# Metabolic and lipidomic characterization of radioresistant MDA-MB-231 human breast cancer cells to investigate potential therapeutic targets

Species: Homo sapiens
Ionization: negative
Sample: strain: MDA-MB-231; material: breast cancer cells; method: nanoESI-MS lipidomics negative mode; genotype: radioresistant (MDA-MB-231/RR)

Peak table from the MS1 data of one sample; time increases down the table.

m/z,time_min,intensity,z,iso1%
1067.6,0.27,3.9e3,-,-
757.8,0.27,3.8e3,-,-
602.0,0.27,3.2e3,-,-
538.2,0.28,5.8e3,-,-
666.3,0.28,4.1e3,1,65
616.6,0.28,3.9e3,-,-
577.3,0.28,3.7e3,-,-
1062.5,0.28,3.5e3,-,-
642.0,0.28,3.2e3,-,-
1036.8,0.28,2.9e3,-,-
807.6,0.28,7.1e3,-,-
582.2,0.28,5.4e3,-,-
568.4,0.28,5.3e3,-,-
576.1,0.28,4.5e3,-,-
614.1,0.28,5.3e3,-,-
558.1,0.28,4.1e3,-,-
630.3,0.28,3.5e3,-,-
607.0,0.29,6.0e3,-,-
641.9,0.29,4.4e3,-,-
511.0,0.29,4.4e3,-,-
766.7,0.29,3.3e3,-,-
579.0,0.29,3.8e3,-,-
550.9,0.29,3.7e3,-,-
534.2,0.29,3.6e3,-,-
886.3,0.29,3.8e3,-,-
552.2,0.29,3.7e3,-,-
557.0,0.29,5.1e3,-,-
560.7,0.29,5.8e3,-,-
785.0,0.29,5.5e3,-,-
630.9,0.29,4.1e3,-,-
831.7,0.29,3.1e3,-,-
576.8,0.29,3.0e3,-,-
622.0,0.29,3.0e3,-,-
887.5,0.30,4.4e3,-,-
613.3,0.30,4.3e3,-,-
591.8,0.30,4.0e3,-,-
762.1,0.30,3.5e3,-,-
636.0,0.30,3.2e3,-,-
767.6,0.30,3.0e3,-,-
582.8,0.30,6.7e3,-,-
587.5,0.30,5.1e3,-,-
808.3,0.30,4.6e3,-,-
819.4,0.30,4.1e3,-,-
1061.2,0.30,2.9e3,-,-
590.0,0.30,5.4e3,-,-
511.2,0.30,4.5e3,-,-
1065.8,0.30,3.6e3,-,-
626.2,0.30,3.3e3,1,55
536.1,0.31,7.1e3,-,-
596.4,0.31,7.0e3,-,-
592.3,0.31,5.5e3,-,-
615.5,0.31,4.5e3,-,-
579.8,0.31,4.0e3,-,-
783.9,0.31,3.9e3,-,-
804.4,0.31,3.5e3,-,-
591.0,0.31,3.7e3,-,-
775.6,0.31,3.5e3,1,79
539.0,0.31,7.0e3,1,54
578.4,0.31,6.6e3,-,-
606.8,0.31,5.9e3,-,-
789.3,0.31,5.8e3,-,-
748.5,0.31,5.1e3,-,-
1040.3,0.31,4.0e3,1,85
593.4,0.31,4.0e3,-,-
617.0,0.31,3.9e3,-,-
774.5,0.31,3.3e3,-,-
810.6,0.31,3.0e3,-,-
718.7,0.31,4.6e3,-,-
809.1,0.31,4.4e3,-,-
599.7,0.31,3.4e3,-,-
722.5,0.31,3.0e3,-,-
611.7,0.32,5.9e3,-,-
551.1,0.32,4.1e3,-,-
783.9,0.32,3.3e3,-,-
762.3,0.32,3.0e3,-,-
747.6,0.32,6.3e3,-,-
538.1,0.32,5.9e3,-,-
759.5,0.32,5.5e3,-,-
509.1,0.32,4.7e3,-,-
623.4,0.32,3.5e3,-,-
667.1,0.32,2.9e3,-,-
567.0,0.32,5.3e3,-,-
509.1,0.32,5.0e3,-,-
550.1,0.32,4.5e3,-,-
758.6,0.32,3.3e3,-,-
832.4,0.32,3.0e3,-,-
609.1,0.32,6.7e3,-,-
758.3,0.32,3.3e3,-,-
540.0,0.32,3.8e3,-,-
833.8,0.32,3.2e3,-,-
580.9,0.33,3.7e3,-,-
640.2,0.33,3.6e3,-,-
509.6,0.33,2.9e3,-,-
567.4,0.33,5.0e3,-,-
757.9,0.33,4.8e3,-,-
600.4,0.33,3.3e3,-,-
606.2,0.33,4.3e3,-,-
611.2,0.34,6.6e3,-,-
1038.4,0.34,4.2e3,-,-
579.2,0.34,3.7e3,-,-
1086.0,0.34,2.9e3,-,-
617.4,0.34,2.9e3,-,-
608.3,0.34,6.6e3,-,-
567.2,0.34,6.0e3,-,-
606.8,0.34,5.7e3,-,-
818.4,0.34,5.3e3,-,-
634.3,0.34,3.3e3,-,-
549.2,0.34,3.1e3,-,-
557.0,0.34,4.5e3,-,-
597.4,0.34,4.1e3,-,-
556.6,0.34,4.1e3,-,-
762.1,0.34,4.2e3,-,-
575.7,0.34,3.7e3,-,-
552.0,0.35,4.2e3,-,-
589.1,0.35,3.1e3,-,-
560.1,0.35,4.5e3,-,-
632.0,0.35,4.3e3,-,-
593.4,0.35,5.6e3,-,-
609.7,0.35,5.6e3,-,-
509.2,0.35,4.8e3,-,-
540.2,0.35,4.6e3,-,-
580.1,0.36,5.7e3,-,-
551.0,0.36,4.3e3,-,-
719.6,0.36,4.1e3,-,-
631.0,0.36,3.9e3,-,-
883.5,0.36,3.0e3,-,-
609.5,0.36,6.4e3,-,-
818.4,0.36,5.1e3,-,-
805.6,0.36,5.1e3,-,-
614.2,0.36,4.6e3,-,-
1065.4,0.36,3.3e3,-,-
591.2,0.36,3.3e3,-,-
548.9,0.36,2.9e3,-,-
612.1,0.36,7.2e3,-,-
761.4,0.36,7.0e3,-,-
595.1,0.36,5.7e3,-,-
600.2,0.36,5.0e3,-,-
550.0,0.36,4.6e3,-,-
1068.6,0.36,3.8e3,-,-
776.5,0.36,3.7e3,-,-
750.5,0.36,3.5e3,-,-
618.0,0.36,3.2e3,-,-
1038.6,0.36,3.0e3,-,-
834.4,0.36,4.2e3,-,-
510.2,0.36,3.0e3,-,-
804.2,0.36,2.9e3,-,-
568.1,0.37,6.5e3,-,-
598.4,0.37,5.0e3,-,-
615.4,0.37,4.9e3,-,-
511.1,0.37,4.8e3,-,-
1067.3,0.37,3.7e3,-,-
1039.2,0.37,3.5e3,-,-
844.3,0.37,3.2e3,-,-
599.6,0.37,3.9e3,-,-
774.5,0.37,3.9e3,-,-
1042.5,0.37,3.2e3,-,-
576.1,0.37,5.0e3,-,-
559.4,0.37,4.8e3,-,-
750.6,0.37,3.4e3,1,65
744.5,0.37,3.2e3,-,-
722.5,0.37,3.1e3,-,-
818.4,0.37,5.7e3,-,-
835.6,0.37,4.7e3,1,49
804.5,0.37,3.8e3,-,-
1041.8,0.37,3.2e3,-,-
833.6,0.37,3.1e3,-,-
777.6,0.37,3.0e3,-,-
834.9,0.37,2.9e3,-,-
639.3,0.37,2.9e3,-,-
807.0,0.37,6.1e3,-,-
595.7,0.37,4.2e3,-,-
642.2,0.37,4.0e3,1,50
818.1,0.37,3.9e3,-,-
792.5,0.37,3.5e3,-,-
816.2,0.37,3.0e3,-,-
1060.9,0.37,2.9e3,-,-
592.1,0.38,6.1e3,-,-
578.3,0.38,5.7e3,-,-
863.6,0.38,5.3e3,-,-
761.4,0.38,5.2e3,-,-
577.6,0.38,4.5e3,-,-
1014.3,0.38,3.3e3,-,-
596.1,0.38,7.1e3,-,-
718.6,0.38,7.0e3,-,-
590.4,0.38,4.5e3,-,-
1088.3,0.38,3.0e3,-,-
716.5,0.38,2.9e3,-,-
534.7,0.38,6.6e3,-,-
539.5,0.38,3.7e3,-,-
774.5,0.38,3.3e3,-,-
831.0,0.38,3.2e3,-,-
809.0,0.38,4.2e3,-,-
775.8,0.38,3.5e3,-,-
773.3,0.38,3.1e3,-,-
534.1,0.38,3.0e3,-,-
809.5,0.38,4.0e3,-,-
626.2,0.38,3.8e3,-,-
1068.7,0.38,3.5e3,-,-
719.8,0.38,3.4e3,-,-
836.2,0.38,3.4e3,-,-
883.5,0.38,3.4e3,-,-
790.4,0.39,6.9e3,-,-
559.2,0.39,6.8e3,-,-
580.2,0.39,5.4e3,-,-
1088.0,0.39,3.0e3,-,-
628.2,0.39,3.1e3,-,-
611.8,0.39,6.2e3,-,-
666.1,0.39,5.9e3,1,50
590.1,0.39,5.8e3,-,-
833.8,0.39,3.8e3,1,76
632.8,0.39,3.6e3,-,-
832.7,0.39,3.3e3,-,-
744.6,0.39,3.1e3,-,-
831.3,0.39,3.0e3,-,-
720.7,0.39,3.0e3,-,-
718.7,0.39,6.0e3,-,-
596.6,0.39,5.7e3,-,-
613.9,0.39,4.8e3,-,-
835.5,0.39,4.8e3,-,-
599.9,0.39,4.6e3,-,-
888.6,0.39,4.0e3,-,-
775.6,0.39,4.0e3,-,-
1087.0,0.39,3.0e3,1,83
773.7,0.39,2.9e3,-,-
552.2,0.40,4.3e3,-,-
630.4,0.40,4.1e3,-,-
757.7,0.40,4.1e3,-,-
806.7,0.40,4.1e3,-,-
1066.5,0.40,4.0e3,-,-
615.2,0.40,3.8e3,-,-
864.5,0.40,3.5e3,-,-
556.2,0.40,3.4e3,-,-
553.1,0.40,3.0e3,-,-
539.1,0.40,6.5e3,-,-
748.6,0.40,6.2e3,-,-
536.1,0.40,5.9e3,-,-
808.5,0.40,5.8e3,-,-
805.3,0.40,4.7e3,-,-
631.0,0.40,4.4e3,-,-
759.1,0.40,4.2e3,-,-
592.6,0.40,3.6e3,-,-
746.5,0.40,3.5e3,-,-
767.4,0.40,3.3e3,1,63
1037.9,0.40,3.1e3,-,-
1061.9,0.40,3.1e3,-,-
666.2,0.40,5.5e3,-,-
556.7,0.40,4.9e3,-,-
761.6,0.40,4.8e3,-,-
719.6,0.40,4.3e3,1,57
616.7,0.40,4.0e3,-,-
624.0,0.40,3.3e3,-,-
601.0,0.40,2.9e3,-,-
656.3,0.40,2.9e3,-,-
654.6,0.40,2.9e3,-,-
592.1,0.40,6.5e3,-,-
1042.3,0.40,3.4e3,1,69
581.6,0.40,3.0e3,-,-
633.7,0.40,2.9e3,-,-
575.7,0.40,4.4e3,-,-
774.4,0.40,3.7e3,-,-
773.4,0.40,3.3e3,-,-
1086.3,0.40,3.0e3,-,-
625.4,0.40,2.9e3,-,-
818.4,0.41,6.2e3,1,79
887.4,0.41,4.8e3,-,-
1065.0,0.41,3.9e3,-,-
511.3,0.41,3.9e3,-,-
722.5,0.41,3.6e3,-,-
764.4,0.41,3.2e3,1,78
721.5,0.41,3.1e3,-,-
612.2,0.41,6.6e3,-,-
607.0,0.41,5.9e3,-,-
834.1,0.41,4.0e3,-,-
641.6,0.41,3.5e3,-,-
1037.8,0.41,3.0e3,1,104
693.5,0.41,2.9e3,-,-
887.6,0.41,6.2e3,-,-
538.1,0.41,5.2e3,-,-
1040.3,0.41,4.6e3,-,-
1089.0,0.41,3.4e3,-,-
792.3,0.41,3.2e3,1,66
1068.0,0.41,4.0e3,-,-
810.4,0.41,4.0e3,-,-
510.6,0.41,3.7e3,-,-
1069.5,0.41,3.7e3,-,-
749.6,0.41,3.7e3,-,-
810.2,0.41,3.7e3,-,-
773.6,0.41,3.6e3,-,-
634.2,0.41,3.5e3,-,-
626.4,0.41,3.4e3,1,64
836.3,0.41,3.3e3,-,-
1059.9,0.41,3.2e3,-,-
1029.7,0.41,3.1e3,-,-
597.2,0.41,4.6e3,-,-
577.2,0.41,3.6e3,-,-
1058.2,0.41,3.3e3,1,53
608.7,0.42,6.6e3,-,-
595.5,0.42,5.3e3,-,-
1012.4,0.42,3.8e3,1,69
1060.4,0.42,3.1e3,-,-
742.5,0.42,2.9e3,-,-
578.8,0.42,2.9e3,-,-
589.2,0.42,3.8e3,-,-
624.2,0.42,3.6e3,-,-
1042.8,0.42,3.5e3,1,67
642.0,0.42,3.4e3,-,-
641.1,0.42,3.2e3,-,-
1014.6,0.42,3.1e3,1,89
667.2,0.42,4.2e3,-,-
639.9,0.42,3.9e3,-,-
1068.7,0.42,3.8e3,-,-
633.1,0.42,3.7e3,-,-
559.1,0.42,6.7e3,-,-
557.0,0.42,5.6e3,-,-
791.6,0.42,3.5e3,-,-
582.2,0.42,6.8e3,-,-
863.6,0.42,5.2e3,1,59
758.1,0.42,5.1e3,-,-
784.1,0.42,4.6e3,-,-
558.9,0.43,6.8e3,-,-
719.6,0.43,4.4e3,-,-
1066.7,0.43,4.3e3,-,-
665.9,0.43,4.2e3,-,-
550.9,0.43,3.6e3,-,-
816.4,0.43,3.5e3,1,58
744.5,0.43,3.3e3,-,-
1070.4,0.43,3.1e3,-,-
772.5,0.43,3.3e3,-,-
1094.6,0.43,3.0e3,-,-
539.1,0.43,6.2e3,-,-
606.7,0.43,5.9e3,-,-
831.7,0.43,3.7e3,-,-
861.6,0.43,3.6e3,-,-
591.0,0.43,3.5e3,-,-
791.4,0.43,3.4e3,-,-
633.3,0.43,3.2e3,-,-
595.2,0.44,6.6e3,-,-
1062.4,0.44,4.2e3,-,-
833.3,0.44,4.1e3,-,-
614.9,0.44,3.9e3,-,-
1041.6,0.44,3.9e3,-,-
626.2,0.44,3.8e3,1,57
835.2,0.44,3.1e3,-,-
623.3,0.44,2.9e3,-,-
613.8,0.44,5.1e3,-,-
776.5,0.44,4.5e3,-,-
552.2,0.44,4.4e3,-,-
832.6,0.44,4.2e3,-,-
1058.3,0.44,3.6e3,-,-
833.1,0.44,3.2e3,-,-
716.5,0.44,3.1e3,-,-
666.2,0.44,6.0e3,-,-
587.5,0.44,5.3e3,-,-
1068.5,0.44,3.7e3,-,-
632.9,0.44,3.5e3,-,-
722.6,0.44,3.5e3,-,-
569.4,0.44,3.1e3,-,-
886.6,0.44,6.5e3,-,-
718.5,0.44,6.4e3,-,-
761.2,0.44,6.3e3,-,-
576.9,0.44,3.8e3,-,-
764.6,0.44,3.3e3,1,61
774.4,0.44,3.2e3,1,61
512.0,0.44,2.9e3,-,-
750.5,0.44,4.4e3,-,-
820.5,0.44,3.1e3,-,-
634.3,0.45,3.5e3,-,-
750.3,0.45,3.1e3,-,-
776.7,0.45,2.9e3,-,-
887.6,0.45,6.0e3,-,-
550.1,0.45,4.8e3,-,-
592.5,0.45,4.2e3,-,-
844.4,0.45,3.8e3,-,-
539.8,0.45,3.6e3,-,-
567.8,0.45,3.5e3,-,-
834.2,0.45,3.3e3,-,-
778.4,0.45,3.1e3,-,-
745.6,0.45,2.9e3,-,-
667.1,0.45,4.8e3,-,-
509.1,0.45,4.7e3,-,-
1065.9,0.45,4.2e3,-,-
832.2,0.45,4.1e3,-,-
1063.6,0.45,3.8e3,-,-
605.1,0.45,3.5e3,-,-
569.0,0.45,3.3e3,-,-
549.2,0.45,3.2e3,-,-
1064.3,0.45,3.1e3,-,-
622.0,0.45,2.9e3,-,-
614.6,0.45,3.9e3,-,-
644.2,0.45,2.9e3,-,-
538.4,0.45,5.3e3,-,-
762.3,0.45,3.9e3,-,-
540.0,0.45,3.6e3,-,-
775.5,0.45,3.5e3,-,-
745.6,0.45,2.9e3,-,-
1039.5,0.45,2.9e3,-,-
819.4,0.46,4.2e3,-,-
863.7,0.46,3.5e3,-,-
593.5,0.46,3.4e3,-,-
533.9,0.46,3.4e3,-,-
